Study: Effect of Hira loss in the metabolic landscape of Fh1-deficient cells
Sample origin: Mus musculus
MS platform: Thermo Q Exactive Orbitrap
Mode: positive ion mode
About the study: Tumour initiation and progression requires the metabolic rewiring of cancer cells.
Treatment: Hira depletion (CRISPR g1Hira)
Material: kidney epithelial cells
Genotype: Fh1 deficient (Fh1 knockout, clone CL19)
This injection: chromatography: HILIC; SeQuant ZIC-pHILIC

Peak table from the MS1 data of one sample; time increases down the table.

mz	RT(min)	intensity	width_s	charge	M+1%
159.092	4.89	7.4e5	16	-	-
372.065	4.89	4.9e5	41	-	-
132.081	4.89	4.8e5	18	-	-
425.177	4.89	4.2e5	76	-	-
170.118	4.89	3.8e5	19	-	-
587.307	4.89	3.6e5	13	-	-
139.050	4.91	1.2e6	15	-	-
146.060	4.91	7.7e5	18	-	-
79.021	4.92	2.0e6	6	-	-
199.105	4.92	7.8e5	14	-	-
144.081	4.92	3.9e5	14	-	-
205.107	4.92	3.9e5	15	-	-
185.092	4.92	3.0e5	54	-	-
130.065	4.92	2.5e5	14	-	-
258.108	4.94	3.2e5	16	-	-
224.112	4.94	2.8e5	13	-	-
139.073	4.94	2.8e5	14	-	-
151.087	4.96	2.4e5	37	-	-
240.142	4.96	2.3e5	18	-	-
228.097	5.00	3.7e5	26	-	-
405.172	5.00	2.2e5	44	-	-
190.957	5.02	4.1e5	69	-	-
177.054	5.02	3.1e5	58	-	-
257.124	5.02	2.6e5	8	-	-
253.179	5.02	2.4e5	35	-	-
316.161	5.06	2.9e5	46	-	-
250.988	5.06	2.6e5	30	-	-
139.050	5.08	1.4e6	20	-	-
74.060	5.08	4.6e5	133	-	-
204.134	5.08	4.1e5	21	-	-
157.061	5.08	3.2e5	22	-	-
154.086	5.08	2.2e5	6	-	-
188.958	5.10	4.9e5	90	-	-
129.102	5.10	3.5e5	27	-	-
261.159	5.10	2.9e5	51	-	-
178.122	5.10	2.9e5	27	-	-
122.096	5.10	2.0e5	27	-	-
88.076	5.12	1.6e6	7	-	-
383.204	5.12	2.1e5	64	-	-
455.180	5.14	8.4e5	15	1	15
